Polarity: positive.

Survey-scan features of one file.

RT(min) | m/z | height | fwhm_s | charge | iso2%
7.65 | 113.019 | 6.1e0 | 4 | - | -
7.66 | 599.343 | 3.3e1 | 3 | - | -
7.66 | 119.092 | 1.7e1 | 5 | - | -
7.66 | 137.137 | 1.2e1 | 4 | - | -
7.67 | 271.093 | 2.5e1 | 8 | - | -
7.68 | 182.991 | 2.7e1 | 5 | - | -
7.68 | 111.983 | 2.2e1 | 4 | - | -
7.68 | 109.107 | 4.1e0 | 9 | - | -
7.69 | 111.528 | 1.7e1 | 6 | - | -
7.69 | 139.996 | 1.6e1 | 5 | - | -
7.69 | 156.981 | 9.1e0 | 4 | - | -
7.69 | 137.991 | 6.1e0 | 3 | - | -
7.70 | 139.966 | 1.2e1 | 5 | - | -
7.70 | 112.527 | 1.0e1 | 2 | - | -
7.70 | 147.128 | 4.1e0 | 3 | - | -
7.72 | 102.096 | 2.0e1 | 7 | - | -
7.73 | 241.890 | 1.0e1 | 5 | - | -
7.74 | 153.015 | 5.1e0 | 3 | - | -
7.75 | 155.002 | 3.5e1 | 6 | - | -
7.75 | 274.870 | 5.1e0 | 4 | - | -
7.75 | 143.967 | 1.3e1 | 4 | - | -
7.75 | 119.087 | 9.1e0 | 2 | - | -
7.76 | 100.512 | 2.2e1 | 12 | - | -
7.76 | 153.988 | 6.1e0 | 5 | - | -
7.78 | 112.020 | 4.2e1 | 33 | - | -
7.78 | 115.969 | 1.8e1 | 9 | - | -
7.79 | 186.969 | 2.7e1 | 9 | - | -
7.79 | 171.996 | 1.2e1 | 5 | - | -
7.79 | 185.992 | 1.2e1 | 3 | - | -
7.79 | 183.994 | 7.1e0 | 6 | - | -
7.80 | 182.992 | 2.7e1 | 2 | - | -
7.80 | 141.002 | 9.1e0 | 6 | - | -
7.81 | 128.956 | 4.4e1 | 8 | - | -
7.81 | 102.098 | 2.6e1 | 9 | - | -
7.81 | 158.008 | 1.5e1 | 11 | - | -
7.81 | 130.010 | 7.1e0 | 3 | - | -
7.81 | 102.512 | 5.1e0 | 4 | - | -
7.81 | 109.026 | 4.1e0 | 6 | - | -
7.82 | 100.515 | 1.6e1 | 9 | - | -
7.82 | 112.957 | 8.1e0 | 4 | - | -
7.83 | 111.987 | 2.3e1 | 7 | - | -
7.84 | 114.977 | 1.0e1 | 5 | - | -
7.85 | 129.957 | 5.1e0 | 2 | - | -
7.86 | 117.969 | 1.1e1 | 4 | - | -
7.86 | 112.521 | 6.1e0 | 10 | - | -
7.86 | 698.334 | 4.1e0 | 4 | - | -
7.87 | 171.999 | 1.1e1 | 6 | - | -
7.88 | 128.960 | 4.3e1 | 3 | - | -
7.88 | 186.965 | 3.6e1 | 15 | - | -
7.88 | 219.030 | 5.1e0 | 3 | - | -
7.89 | 185.993 | 2.2e1 | 5 | - | -
7.89 | 567.338 | 2.1e1 | 5 | - | -
7.89 | 125.985 | 5.1e0 | 4 | - | -
7.90 | 100.013 | 6.2e0 | 8 | - | -
7.90 | 147.968 | 6.1e0 | 2 | - | -
7.90 | 102.135 | 6.1e0 | 6 | - | -
7.91 | 182.989 | 3.7e1 | 12 | - | -
7.91 | 639.266 | 1.6e1 | 3 | - | -
7.91 | 111.526 | 1.1e1 | 4 | - | -
7.91 | 165.998 | 5.1e0 | 5 | - | -
7.92 | 201.012 | 2.8e1 | 5 | - | -
7.92 | 301.259 | 1.0e1 | 6 | - | -
7.93 | 299.226 | 5.1e0 | 6 | - | -
7.93 | 110.522 | 4.1e0 | 5 | - | -
7.94 | 126.964 | 5.1e0 | 3 | - | -
7.96 | 110.024 | 2.5e1 | 9 | - | -
7.96 | 567.321 | 1.1e1 | 4 | - | -
7.96 | 602.364 | 7.9e0 | 4 | - | -
7.96 | 275.897 | 6.1e0 | 3 | - | -
7.97 | 111.989 | 2.4e1 | 3 | - | -
7.97 | 159.976 | 1.8e1 | 5 | - | -
7.97 | 184.989 | 1.3e1 | 10 | - | -
7.99 | 137.967 | 6.2e0 | 2 | - | -
7.99 | 199.009 | 4.1e0 | 3 | - | -
8.01 | 158.011 | 1.3e1 | 6 | - | -
8.01 | 100.016 | 6.1e0 | 7 | - | -
8.01 | 102.125 | 4.5e0 | 5 | - | -
8.02 | 110.020 | 2.9e1 | 7 | - | -
8.02 | 114.977 | 9.1e0 | 3 | - | -
8.02 | 149.962 | 6.3e0 | 8 | - | -
8.02 | 111.526 | 1.3e1 | 4 | - | -
8.02 | 113.019 | 7.1e0 | 4 | - | -
8.02 | 126.962 | 5.1e0 | 4 | - | -
8.03 | 115.968 | 1.7e1 | 12 | - | -
8.03 | 140.963 | 6.5e0 | 4 | - | -
8.04 | 182.993 | 3.6e1 | 6 | - | -
8.04 | 145.936 | 1.2e1 | 10 | - | -
8.04 | 112.964 | 1.1e1 | 8 | - | -
8.04 | 130.011 | 5.1e0 | 4 | - | -
8.05 | 169.981 | 1.9e1 | 4 | - | -
8.06 | 165.997 | 7.1e0 | 2 | - | -
8.06 | 156.973 | 7.1e0 | 5 | - | -
8.06 | 147.975 | 5.1e0 | 2 | - | -
8.08 | 130.972 | 4.3e1 | 8 | - | -
8.08 | 185.990 | 2.0e1 | 8 | - | -
8.08 | 140.996 | 6.8e0 | 8 | - | -
8.09 | 126.968 | 5.1e0 | 3 | - | -
8.10 | 110.026 | 2.5e1 | 4 | - | -
8.10 | 130.018 | 7.1e0 | 4 | - | -
8.10 | 101.018 | 5.1e0 | 3 | - | -
8.11 | 303.895 | 1.0e1 | 3 | - | -
8.12 | 111.521 | 1.3e1 | 11 | - | -
8.12 | 158.009 | 1.3e1 | 5 | - | -
8.12 | 110.525 | 6.1e0 | 4 | - | -
8.13 | 153.999 | 8.1e0 | 3 | - | -
8.13 | 144.990 | 6.1e0 | 4 | - | -
8.13 | 139.995 | 2.2e1 | 4 | - | -
8.13 | 153.013 | 6.1e0 | 5 | - | -
8.14 | 137.980 | 7.0e0 | 3 | - | -
8.15 | 186.968 | 3.5e1 | 6 | - | -
8.15 | 142.967 | 1.2e1 | 6 | - | -
8.16 | 101.075 | 6.1e0 | 4 | - | -
8.16 | 174.961 | 4.1e0 | 5 | - | -
8.17 | 102.096 | 2.2e1 | 20 | - | -
8.19 | 158.012 | 1.1e1 | 7 | - | -
8.20 | 303.900 | 8.7e0 | 3 | - | -
8.21 | 149.029 | 6.1e0 | 5 | - | -
8.21 | 131.986 | 4.1e0 | 4 | - | -
8.22 | 182.993 | 3.1e1 | 3 | - | -
8.22 | 241.900 | 1.7e1 | 5 | - | -
8.23 | 112.523 | 7.1e0 | 5 | - | -
8.24 | 112.964 | 1.3e1 | 4 | - | -
8.24 | 113.020 | 8.1e0 | 4 | - | -
8.24 | 321.896 | 4.1e0 | 3 | - | -
8.25 | 169.982 | 1.5e1 | 7 | - | -
8.27 | 151.953 | 4.1e0 | 4 | - | -
8.29 | 185.992 | 1.8e1 | 5 | - | -
8.29 | 274.859 | 5.1e0 | 4 | - | -
8.30 | 129.958 | 6.1e0 | 5 | - | -
8.30 | 114.972 | 1.1e1 | 8 | - | -
8.30 | 130.012 | 7.1e0 | 10 | - | -
8.30 | 117.941 | 5.1e0 | 4 | - | -
8.30 | 102.015 | 5.1e0 | 5 | - | -
8.30 | 187.965 | 5.1e0 | 2 | - | -
8.31 | 201.015 | 4.0e1 | 18 | - | -
8.32 | 303.890 | 1.2e1 | 8 | - | -
8.34 | 113.020 | 8.1e0 | 3 | - | -
8.36 | 131.971 | 4.1e0 | 6 | - | -
8.38 | 112.020 | 4.2e1 | 36 | - | -
8.38 | 145.974 | 6.1e0 | 5 | - | -
8.38 | 145.931 | 5.1e0 | 4 | - | -
8.38 | 110.523 | 4.1e0 | 3 | - | -
8.39 | 156.016 | 6.6e0 | 4 | - | -
8.40 | 130.012 | 7.1e0 | 10 | - | -
8.41 | 111.988 | 2.3e1 | 6 | - | -
8.41 | 143.963 | 1.8e1 | 5 | - | -
8.41 | 112.965 | 1.7e1 | 4 | - | -
8.41 | 142.966 | 1.2e1 | 5 | - | -
8.41 | 156.975 | 6.1e0 | 3 | - | -
8.44 | 182.986 | 3.3e1 | 3 | - | -
8.44 | 115.969 | 1.7e1 | 14 | - | -
8.44 | 140.997 | 1.0e1 | 3 | - | -
8.45 | 241.895 | 2.4e1 | 8 | - | -
8.45 | 171.996 | 1.0e1 | 4 | - | -
8.46 | 184.992 | 1.3e1 | 6 | - | -
8.46 | 204.971 | 4.1e0 | 4 | - | -
8.46 | 114.973 | 1.2e1 | 7 | - | -
8.47 | 112.519 | 8.1e0 | 3 | - | -
8.47 | 137.977 | 8.0e0 | 4 | - | -
8.48 | 100.011 | 6.1e0 | 6 | - | -
8.48 | 125.969 | 5.1e0 | 3 | - | -
8.48 | 110.520 | 4.1e0 | 5 | - | -
8.49 | 102.099 | 2.4e1 | 6 | - | -
8.50 | 155.004 | 4.2e1 | 6 | - | -
8.51 | 110.022 | 2.9e1 | 9 | - | -
8.51 | 137.997 | 9.1e0 | 5 | - | -
8.52 | 158.014 | 1.1e1 | 5 | - | -
8.52 | 236.948 | 6.1e0 | 4 | - | -
8.52 | 169.988 | 1.4e1 | 5 | - | -
8.53 | 102.093 | 2.5e1 | 7 | - | -
8.54 | 169.983 | 1.8e1 | 8 | - | -
8.55 | 101.013 | 4.1e0 | 3 | - | -
8.56 | 143.963 | 1.6e1 | 5 | - | -
8.56 | 142.965 | 1.2e1 | 3 | - | -
8.57 | 130.973 | 4.3e1 | 17 | - | -
8.57 | 113.019 | 1.2e1 | 7 | - | -
8.57 | 112.524 | 1.2e1 | 3 | - | -
8.58 | 102.508 | 3.0e0 | 3 | - | -
8.59 | 201.011 | 2.9e1 | 6 | - | -
8.60 | 185.988 | 2.0e1 | 10 | - | -
8.60 | 153.014 | 5.1e0 | 3 | - | -
8.63 | 127.976 | 7.6e0 | 6 | - | -
8.63 | 110.523 | 5.1e0 | 7 | - | -
8.64 | 171.999 | 9.1e0 | 7 | - | -
8.64 | 165.996 | 5.1e0 | 5 | - | -
8.65 | 138.983 | 8.1e0 | 5 | - | -
8.66 | 112.521 | 8.7e0 | 8 | - | -
8.67 | 169.979 | 1.2e1 | 4 | - | -
8.68 | 102.095 | 1.7e1 | 5 | - | -
8.68 | 110.969 | 3.9e0 | 4 | - | -
8.68 | 156.977 | 1.1e1 | 5 | - | -
8.71 | 202.027 | 6.1e0 | 3 | - | -
8.72 | 186.966 | 3.3e1 | 10 | - | -
8.73 | 142.973 | 1.7e1 | 5 | - | -
8.74 | 111.988 | 2.0e1 | 7 | - | -
8.74 | 101.072 | 6.1e0 | 5 | - | -
8.74 | 182.989 | 3.4e1 | 17 | - | -
8.74 | 258.894 | 1.2e1 | 7 | - | -
8.74 | 107.073 | 6.1e0 | 4 | - | -
8.75 | 110.525 | 7.1e0 | 4 | - | -
